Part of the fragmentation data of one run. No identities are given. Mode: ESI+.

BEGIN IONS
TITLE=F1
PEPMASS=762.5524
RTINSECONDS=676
720.9767 828
751.0258 738
760.1799 999
760.5742 684
END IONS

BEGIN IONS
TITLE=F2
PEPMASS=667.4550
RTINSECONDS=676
117.9570 32
664.4967 56
665.4976 40
667.4539 999
END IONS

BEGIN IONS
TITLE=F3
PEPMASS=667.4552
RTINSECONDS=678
99.0814 13
117.9607 14
134.9985 18
665.4494 17
665.5627 20
667.4540 999
END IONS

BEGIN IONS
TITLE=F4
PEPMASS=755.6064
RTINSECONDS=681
99.0782 103
215.1432 108
313.1940 112
351.2260 96
380.2441 170
380.7420 93
389.2533 125
409.2662 245
429.7843 82
438.2890 331
438.7881 180
439.2895 83
447.2971 108
467.3052 332
467.8102 146
496.3327 293
496.8248 98
525.3518 224
554.8718 166
583.3871 141
753.5901 97
755.6044 999
END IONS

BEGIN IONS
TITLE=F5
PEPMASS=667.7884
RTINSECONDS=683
311.2872 9
380.2466 5
665.5074 6
667.7884 999
END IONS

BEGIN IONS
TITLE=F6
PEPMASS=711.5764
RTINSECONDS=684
401.2300 93
403.2530 41
667.7889 31
668.1349 29
708.1679 107
709.1659 59
709.5750 35
709.7300 55
711.5754 999
END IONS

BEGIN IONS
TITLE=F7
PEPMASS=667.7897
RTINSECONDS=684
311.3056 5
317.1764 7
409.2716 6
662.1447 6
665.4960 6
667.7899 999
END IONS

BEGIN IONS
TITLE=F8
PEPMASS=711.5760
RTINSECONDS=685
641.4527 41
667.4538 29
668.4504 32
708.1733 73
709.1216 26
709.1660 72
709.9843 32
711.5746 999
END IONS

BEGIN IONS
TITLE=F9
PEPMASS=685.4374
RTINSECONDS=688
685.4373 999
END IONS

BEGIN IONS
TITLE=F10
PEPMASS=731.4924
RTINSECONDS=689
69.0426 107
607.3890 46
686.4423 213
687.4438 999
688.4515 214
END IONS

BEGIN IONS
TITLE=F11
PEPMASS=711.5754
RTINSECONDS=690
233.0746 58
495.2624 54
641.4522 109
642.4509 55
708.1738 82
709.1773 81
709.4886 57
709.9909 55
711.5754 999
END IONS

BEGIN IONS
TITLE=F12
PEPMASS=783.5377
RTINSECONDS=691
158.9644 44
216.9175 49
466.7903 42
467.3043 41
655.4783 65
656.4763 40
764.1935 203
764.5261 237
764.8663 159
765.1937 91
781.1899 53
781.6147 361
783.5392 999
END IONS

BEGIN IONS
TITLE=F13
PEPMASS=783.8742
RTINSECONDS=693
226.9485 82
239.9612 34
615.4911 34
764.1883 90
764.5217 139
764.8633 137
781.1831 58
781.6227 149
782.1897 43
783.8741 999
END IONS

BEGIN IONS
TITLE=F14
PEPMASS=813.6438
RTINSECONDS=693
783.5449 23
811.6097 31
813.6470 999
END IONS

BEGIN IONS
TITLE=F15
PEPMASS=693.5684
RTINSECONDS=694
226.9501 71
667.7932 27
691.7953 35
693.5659 999
END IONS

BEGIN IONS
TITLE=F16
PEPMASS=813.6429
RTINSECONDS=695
64.9760 29
129.9835 27
158.9605 27
216.9214 40
226.9541 24
811.6457 24
813.6444 999
END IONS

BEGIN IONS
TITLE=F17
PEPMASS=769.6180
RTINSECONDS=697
158.9648 13
226.9496 13
616.4988 13
765.8544 13
766.5490 12
767.6223 13
769.6193 999
END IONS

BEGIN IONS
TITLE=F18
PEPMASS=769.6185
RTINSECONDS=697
158.9619 18
226.9526 19
265.9623 13
767.6160 10
769.6189 999
END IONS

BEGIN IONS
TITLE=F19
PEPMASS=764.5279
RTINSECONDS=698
80.9470 25
158.9639 18
226.9461 16
265.9615 24
283.2624 60
687.1340 17
764.5284 999
END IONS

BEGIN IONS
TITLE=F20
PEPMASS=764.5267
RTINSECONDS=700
158.9630 31
226.9504 31
283.2671 66
284.2664 32
641.5154 24
642.5240 26
681.9954 27
764.5283 999
END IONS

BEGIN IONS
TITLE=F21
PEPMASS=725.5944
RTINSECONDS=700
216.9235 21
226.9503 33
685.4338 176
686.4367 57
686.8035 27
687.4607 22
723.5732 32
725.5930 999
END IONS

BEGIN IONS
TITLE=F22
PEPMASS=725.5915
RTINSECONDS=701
135.0009 9
216.9216 13
226.9515 19
685.4388 39
686.4396 25
687.1418 10
687.4786 10
723.5587 16
724.0101 10
725.5931 999
END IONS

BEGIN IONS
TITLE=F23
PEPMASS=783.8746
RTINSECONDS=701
107.9669 14
226.9500 18
615.4996 28
718.5900 15
764.5080 13
764.8633 13
781.1735 16
781.5264 13
782.2004 25
783.8753 999
END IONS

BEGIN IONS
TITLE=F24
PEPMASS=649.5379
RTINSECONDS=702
164.9183 25
226.9526 30
333.1972 35
334.2066 31
337.0994 83
646.5305 28
647.4243 42
649.5380 999
END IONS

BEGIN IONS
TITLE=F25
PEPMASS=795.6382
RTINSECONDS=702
158.9631 15
218.9155 14
226.9474 28
497.3106 16
629.4573 15
793.5740 42
795.6332 999
END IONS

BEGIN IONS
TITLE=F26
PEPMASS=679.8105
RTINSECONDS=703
90.9748 156
157.0982 222
186.1213 162
226.9520 199
233.1781 160
337.1063 197
351.2176 214
369.2464 291
380.2429 297
389.2489 239
409.2654 596
409.7673 179
438.2871 756
438.7947 283
447.3026 228
467.3103 195
467.8159 162
496.3325 374
525.3437 185
554.3629 160
615.4998 999
616.4924 183
END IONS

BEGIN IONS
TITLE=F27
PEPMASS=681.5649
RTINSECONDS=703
117.0866 59
226.9452 65
331.2070 76
351.2234 79
369.2357 77
380.2436 91
380.7390 59
389.2474 55
447.2950 83
467.3098 74
467.8020 72
496.3215 88
496.8348 61
525.3530 127
554.3589 70
574.3981 55
615.4974 304
616.4999 209
679.4462 56
679.5519 78
679.5787 100
681.5641 999
END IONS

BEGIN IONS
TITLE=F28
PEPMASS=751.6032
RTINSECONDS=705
129.9849 19
226.9479 17
513.4263 32
687.1331 25
748.6454 25
749.5948 14
749.6428 17
751.6072 999
END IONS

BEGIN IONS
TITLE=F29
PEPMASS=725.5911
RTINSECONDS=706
90.9770 6
158.9662 6
216.9167 7
226.9486 6
685.4354 37
686.4476 9
723.5557 10
725.5933 999
END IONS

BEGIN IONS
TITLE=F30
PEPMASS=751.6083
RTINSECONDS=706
158.9638 10
174.9518 10
686.7965 14
748.6404 37
749.6091 15
751.6066 999
END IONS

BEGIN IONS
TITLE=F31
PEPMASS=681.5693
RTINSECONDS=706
135.0003 14
157.1187 16
175.1295 15
216.9188 17
371.2355 22
380.2421 25
389.2483 22
409.2651 42
438.2807 34
438.7885 27
447.2986 24
467.3145 33
496.8356 16
505.3313 20
513.4236 21
611.3994 14
679.5561 32
681.5661 999
END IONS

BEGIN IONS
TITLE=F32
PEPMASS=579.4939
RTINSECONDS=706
90.9744 34
216.9176 31
513.4315 190
577.4107 54
579.4976 999
END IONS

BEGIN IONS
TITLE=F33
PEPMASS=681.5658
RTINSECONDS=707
132.9809 8
175.0260 7
216.9228 8
226.9518 25
270.9735 7
343.2315 8
365.1420 14
380.2423 10
389.2504 12
400.2616 8
409.7761 8
438.2863 16
438.7904 16
496.3325 8
545.3579 7
554.3836 9
679.5466 9
681.5663 999
END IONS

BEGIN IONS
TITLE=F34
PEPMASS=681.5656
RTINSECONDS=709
90.9746 5
226.9473 5
233.0789 6
337.0992 6
351.2260 5
389.2486 7
409.2670 8
438.7940 7
617.4536 5
679.4626 5
679.5534 15
681.5657 999
END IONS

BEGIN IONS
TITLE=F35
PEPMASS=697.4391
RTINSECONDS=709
226.9492 61
233.0737 549
397.3797 122
629.4517 999
630.4576 463
631.4519 44
END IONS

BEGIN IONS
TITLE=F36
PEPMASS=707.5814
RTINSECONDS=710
365.1300 29
641.5021 24
686.8013 116
687.1351 95
687.3467 27
687.4726 166
687.8111 63
705.4836 90
705.5679 44
705.8157 106
707.5811 999
END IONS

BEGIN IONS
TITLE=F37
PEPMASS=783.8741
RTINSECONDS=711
129.9833 7
132.9862 8
158.9594 9
226.9466 10
781.1786 17
781.6437 23
782.2018 11
783.8745 999
END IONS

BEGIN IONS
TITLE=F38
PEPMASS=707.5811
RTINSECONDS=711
158.9633 16
226.9473 13
686.8004 77
687.1331 51
687.4694 73
687.8019 19
705.4791 70
705.5588 15
705.8121 92
707.5823 999
END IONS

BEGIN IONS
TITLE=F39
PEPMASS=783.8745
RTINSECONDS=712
134.9981 6
216.9240 10
226.9484 11
781.1907 14
781.6486 16
782.1797 11
783.8740 999
END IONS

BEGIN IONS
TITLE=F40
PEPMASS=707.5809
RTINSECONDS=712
80.9461 7
218.9173 9
226.9498 9
265.9611 7
686.8055 27
687.1387 21
687.4711 20
687.8168 18
705.4807 29
705.8073 51
707.5820 999
END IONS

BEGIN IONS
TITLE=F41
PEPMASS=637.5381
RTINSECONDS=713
135.0004 27
158.9583 26
226.9480 82
265.9593 22
311.2898 47
634.1436 33
635.1553 27
635.5248 30
637.5394 999
END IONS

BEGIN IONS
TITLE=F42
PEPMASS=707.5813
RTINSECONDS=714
129.9848 6
135.0035 6
226.9477 6
686.8082 20
687.1313 20
687.4739 8
687.8019 11
705.4803 20
705.5714 11
705.8098 33
706.0051 5
707.5804 999
END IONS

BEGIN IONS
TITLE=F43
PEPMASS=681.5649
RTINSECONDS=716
135.0021 13
158.9626 25
216.9210 18
226.9513 28
365.1421 16
679.5433 18
681.5667 999
END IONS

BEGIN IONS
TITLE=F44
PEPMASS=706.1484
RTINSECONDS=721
134.9992 22
158.9622 21
216.9178 21
226.9489 55
337.1023 19
706.1489 999
END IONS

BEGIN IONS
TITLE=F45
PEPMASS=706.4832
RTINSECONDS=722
158.9603 12
216.9207 29
226.9496 30
336.9270 11
706.4830 999
END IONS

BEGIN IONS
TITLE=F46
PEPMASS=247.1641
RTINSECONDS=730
107.0583 87
124.0842 999
125.0898 112
148.0841 224
165.1108 56
END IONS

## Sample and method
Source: Homo sapiens
MS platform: maXis
Treatment: before probiotic supplement
Material: vaginal swab
Clinical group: pregnant
Method: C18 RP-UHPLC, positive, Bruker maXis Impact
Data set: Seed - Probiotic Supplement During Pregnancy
